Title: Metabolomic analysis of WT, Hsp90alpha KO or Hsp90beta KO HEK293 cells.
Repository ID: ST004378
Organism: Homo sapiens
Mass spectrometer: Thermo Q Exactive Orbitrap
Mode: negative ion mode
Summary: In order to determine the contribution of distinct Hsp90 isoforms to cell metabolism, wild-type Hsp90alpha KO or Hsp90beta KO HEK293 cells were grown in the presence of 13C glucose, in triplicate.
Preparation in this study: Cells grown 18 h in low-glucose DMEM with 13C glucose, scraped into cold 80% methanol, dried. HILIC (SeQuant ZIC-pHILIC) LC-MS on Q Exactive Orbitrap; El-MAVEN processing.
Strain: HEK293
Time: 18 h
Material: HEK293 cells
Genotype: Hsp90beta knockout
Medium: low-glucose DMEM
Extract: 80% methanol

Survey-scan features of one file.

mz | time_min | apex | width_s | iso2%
363.019 | 12.65 | 6.0e5 | 24 | -
130.087 | 12.69 | 1.0e6 | 15 | -
147.021 | 12.73 | 1.2e6 | 6 | -
145.014 | 12.75 | 1.4e7 | 6 | -
96.970 | 12.77 | 5.0e7 | 16 | -
412.882 | 12.80 | 1.5e6 | 40 | -
314.905 | 12.82 | 1.2e6 | 50 | -
242.991 | 12.82 | 9.2e5 | 14 | 11
145.014 | 12.84 | 1.7e7 | 9 | 10
101.024 | 12.84 | 2.5e6 | 20 | 4
138.020 | 12.86 | 3.6e6 | 14 | -
480.982 | 12.92 | 6.5e5 | 19 | 15
130.087 | 12.94 | 9.8e5 | 16 | -
88.004 | 12.94 | 8.5e5 | 329 | -
134.018 | 12.99 | 5.3e6 | 6 | -
184.002 | 12.99 | 1.5e6 | 14 | -
96.970 | 13.03 | 2.2e7 | 21 | -
128.035 | 13.05 | 5.6e6 | 7 | -
141.017 | 13.05 | 1.9e6 | 44 | -
177.040 | 13.05 | 1.5e6 | 28 | -
230.991 | 13.05 | 1.1e6 | 13 | 8
133.014 | 13.07 | 8.1e7 | 15 | 7
138.020 | 13.07 | 3.8e6 | 6 | -
136.024 | 13.07 | 2.3e6 | 15 | -
92.034 | 13.07 | 1.1e6 | 7 | -
168.991 | 13.09 | 1.6e6 | 15 | -
115.004 | 13.13 | 3.8e6 | 21 | 8
78.959 | 13.13 | 2.5e6 | 19 | -
133.010 | 13.13 | 5.7e5 | 9 | -
138.020 | 13.15 | 3.6e6 | 28 | -
128.035 | 13.17 | 5.3e6 | 27 | -
129.056 | 13.17 | 7.4e5 | 271 | -
112.986 | 13.19 | 1.4e6 | 5 | -
263.475 | 13.21 | 4.6e6 | 16 | -
217.003 | 13.21 | 2.3e6 | 18 | -
252.491 | 13.21 | 1.7e6 | 15 | 7
265.984 | 13.21 | 1.2e6 | 17 | -
505.988 | 13.23 | 3.1e7 | 17 | 11
511.005 | 13.23 | 8.2e6 | 17 | 5
426.022 | 13.23 | 7.7e6 | 16 | 9
293.486 | 13.23 | 3.0e6 | 15 | -
508.998 | 13.23 | 2.3e6 | 17 | -
431.039 | 13.23 | 2.1e6 | 16 | 6
587.982 | 13.23 | 1.4e6 | 16 | 18
510.002 | 13.23 | 1.3e6 | 16 | -
603.969 | 13.23 | 1.0e6 | 24 | -
295.994 | 13.23 | 9.4e5 | 15 | -
301.475 | 13.23 | 8.4e5 | 12 | -
571.070 | 13.25 | 4.8e6 | 15 | -
576.087 | 13.25 | 3.9e6 | 15 | 7
573.077 | 13.25 | 1.6e6 | 15 | -
565.050 | 13.25 | 1.6e6 | 15 | -
574.080 | 13.25 | 1.2e6 | 15 | -
265.043 | 13.25 | 1.1e6 | 15 | -
134.047 | 13.25 | 1.0e6 | 27 | -
575.084 | 13.25 | 8.6e5 | 15 | -
568.060 | 13.25 | 8.2e5 | 13 | -
259.022 | 13.25 | 7.3e5 | 28 | 10
570.067 | 13.27 | 1.9e6 | 15 | -
96.970 | 13.33 | 9.1e6 | 5 | -
92.034 | 13.35 | 1.1e6 | 99 | -
402.995 | 13.43 | 4.9e6 | 15 | 24
408.012 | 13.43 | 3.6e6 | 15 | 5
96.970 | 13.46 | 8.1e6 | 29 | -
175.036 | 13.46 | 1.6e6 | 5 | -
112.986 | 13.46 | 1.4e6 | 40 | -
406.005 | 13.46 | 9.9e5 | 15 | -
177.040 | 13.48 | 1.6e6 | 38 | -
338.067 | 13.52 | 8.7e5 | 23 | -
292.924 | 13.54 | 1.2e6 | 38 | -
175.036 | 13.56 | 2.7e6 | 6 | -
132.030 | 13.56 | 8.6e5 | 13 | 7
141.017 | 13.58 | 2.0e6 | 30 | -
130.087 | 13.62 | 9.0e5 | 259 | -
89.024 | 13.64 | 2.9e6 | 20 | -
138.020 | 13.69 | 3.6e6 | 9 | -
402.011 | 13.71 | 8.5e5 | 15 | 13
305.069 | 13.73 | 5.3e6 | 16 | -
611.150 | 13.73 | 4.6e6 | 18 | 10
709.131 | 13.73 | 6.5e5 | 18 | 14
246.062 | 13.75 | 1.5e6 | 18 | 10
177.040 | 13.79 | 1.6e6 | 10 | -
285.973 | 13.85 | 7.4e5 | 17 | -
187.996 | 13.88 | 3.7e6 | 18 | -
184.986 | 13.88 | 2.3e6 | 19 | 9
96.970 | 13.90 | 5.7e6 | 14 | -
112.986 | 13.92 | 1.4e6 | 11 | -
119.035 | 13.94 | 6.5e6 | 109 | -
128.035 | 13.94 | 4.5e6 | 8 | -
141.017 | 13.96 | 2.1e6 | 15 | -
492.087 | 14.00 | 8.1e5 | 14 | 5
303.083 | 14.07 | 9.1e6 | 14 | 3
401.060 | 14.07 | 6.6e6 | 15 | 4
285.073 | 14.07 | 1.5e6 | 14 | 3
96.970 | 14.11 | 4.9e6 | 62 | -
128.035 | 14.11 | 4.6e6 | 40 | -
168.981 | 14.13 | 1.2e6 | 6 | -
261.073 | 14.22 | 3.6e6 | 13 | 4
168.981 | 14.22 | 1.7e6 | 10 | -
216.928 | 14.22 | 6.0e5 | 50 | -
205.035 | 14.22 | 5.8e5 | 15 | -
247.057 | 14.30 | 1.6e6 | 13 | 3
112.986 | 14.32 | 1.4e6 | 20 | -
401.050 | 14.32 | 7.9e5 | 13 | -
78.959 | 14.35 | 1.1e6 | 8 | -
194.937 | 14.37 | 1.1e6 | 24 | -
138.020 | 14.39 | 3.6e6 | 30 | -
169.985 | 14.39 | 1.4e6 | 15 | -
166.975 | 14.41 | 8.1e5 | 14 | -
267.953 | 14.43 | 3.1e6 | 14 | -
264.942 | 14.43 | 2.0e6 | 12 | 9
96.960 | 14.45 | 4.2e6 | 17 | -
194.927 | 14.47 | 1.3e7 | 14 | 9
78.959 | 14.47 | 1.8e6 | 22 | -
402.995 | 14.49 | 3.0e6 | 17 | 24
485.971 | 14.49 | 2.1e6 | 20 | -
217.003 | 14.49 | 1.2e6 | 34 | -
254.470 | 14.49 | 6.9e5 | 19 | -
482.961 | 14.51 | 1.0e7 | 20 | 25
487.978 | 14.51 | 7.8e6 | 20 | 6
408.012 | 14.51 | 2.3e6 | 17 | 5
251.962 | 14.51 | 1.0e6 | 17 | -
281.972 | 14.51 | 8.5e5 | 19 | -
284.481 | 14.51 | 7.2e5 | 17 | -
406.005 | 14.51 | 6.2e5 | 16 | -
240.977 | 14.51 | 5.8e5 | 16 | -
138.020 | 14.55 | 3.5e6 | 5 | -
112.986 | 14.57 | 1.4e6 | 7 | -
89.024 | 14.59 | 2.8e6 | 33 | -
119.035 | 14.74 | 6.5e6 | 170 | -
481.977 | 14.74 | 3.1e6 | 18 | 14
177.040 | 14.74 | 1.7e6 | 76 | -
486.994 | 14.74 | 1.1e6 | 18 | 5
402.011 | 14.74 | 9.3e5 | 18 | 12
281.480 | 14.74 | 6.8e5 | 18 | -
141.017 | 14.76 | 2.2e6 | 11 | -
191.020 | 14.82 | 4.0e7 | 20 | 24
138.020 | 14.82 | 3.7e6 | 18 | -
89.024 | 14.82 | 2.9e6 | 9 | -
112.986 | 14.82 | 1.5e6 | 26 | -
92.034 | 14.82 | 9.6e5 | 96 | -
87.009 | 14.82 | 7.5e5 | 278 | -
111.009 | 14.87 | 9.9e5 | 27 | -
128.035 | 14.91 | 4.6e6 | 24 | -
338.989 | 14.91 | 1.0e6 | 31 | -
345.009 | 14.93 | 2.0e6 | 38 | -
341.999 | 14.93 | 6.5e5 | 28 | -
173.009 | 15.00 | 2.4e6 | 15 | 22
129.019 | 15.00 | 9.1e5 | 21 | -
145.098 | 15.06 | 2.6e6 | 5 | -
145.098 | 15.15 | 6.0e6 | 5 | -
96.970 | 15.17 | 2.9e6 | 143 | -
138.020 | 15.19 | 3.6e6 | 11 | -
194.946 | 15.21 | 1.1e6 | 96 | -
145.098 | 15.23 | 6.7e6 | 6 | -
89.024 | 15.27 | 2.8e6 | 33 | -
422.088 | 15.27 | 1.4e6 | 14 | 8
112.986 | 15.31 | 1.4e6 | 10 | -
128.035 | 15.34 | 4.3e6 | 6 | -
128.035 | 15.44 | 4.3e6 | 24 | -
177.040 | 15.46 | 1.7e6 | 22 | -
138.020 | 15.48 | 3.6e6 | 18 | -
521.983 | 15.48 | 2.1e6 | 18 | 22
527.000 | 15.48 | 1.5e6 | 18 | 7
442.017 | 15.48 | 6.2e5 | 19 | 23
173.104 | 15.55 | 3.6e6 | 8 | -
173.104 | 15.65 | 4.9e6 | 10 | -
138.020 | 15.65 | 3.6e6 | 13 | -
89.024 | 15.67 | 2.7e6 | 45 | -
112.986 | 15.78 | 1.4e6 | 97 | -
579.030 | 15.87 | 1.1e6 | 15 | 8
585.050 | 15.87 | 7.6e5 | 15 | 19
128.035 | 15.93 | 4.2e6 | 34 | -
138.020 | 15.93 | 3.7e6 | 10 | -
177.040 | 15.93 | 1.6e6 | 13 | -
248.023 | 16.02 | 1.3e6 | 21 | 10
138.020 | 16.10 | 3.5e6 | 10 | -
138.020 | 16.26 | 3.5e6 | 13 | -
92.034 | 16.41 | 7.9e5 | 11 | -
128.035 | 16.48 | 3.9e6 | 23 | -
138.020 | 16.50 | 3.6e6 | 23 | -
178.973 | 16.81 | 1.0e6 | 104 | -
141.017 | 16.88 | 4.3e6 | 134 | -
138.020 | 16.88 | 3.7e6 | 12 | -
128.035 | 16.96 | 3.9e6 | 40 | -
138.020 | 16.96 | 3.8e6 | 5 | -
116.929 | 16.99 | 1.8e6 | 64 | -
138.020 | 17.07 | 3.6e6 | 5 | -
342.044 | 17.09 | 1.3e6 | 17 | -
320.062 | 17.11 | 1.0e7 | 14 | 5
302.052 | 17.11 | 2.2e6 | 14 | 5
419.988 | 17.11 | 7.7e5 | 10 | 7
75.009 | 17.11 | 7.0e5 | 249 | -
89.024 | 17.14 | 2.7e6 | 27 | -
177.040 | 17.16 | 1.8e6 | 93 | -
138.020 | 17.31 | 3.8e6 | 25 | -
121.029 | 17.31 | 6.6e5 | 155 | -
92.034 | 17.37 | 7.9e5 | 52 | -
89.025 | 17.42 | 2.6e6 | 5 | -
128.035 | 17.44 | 3.8e6 | 7 | -
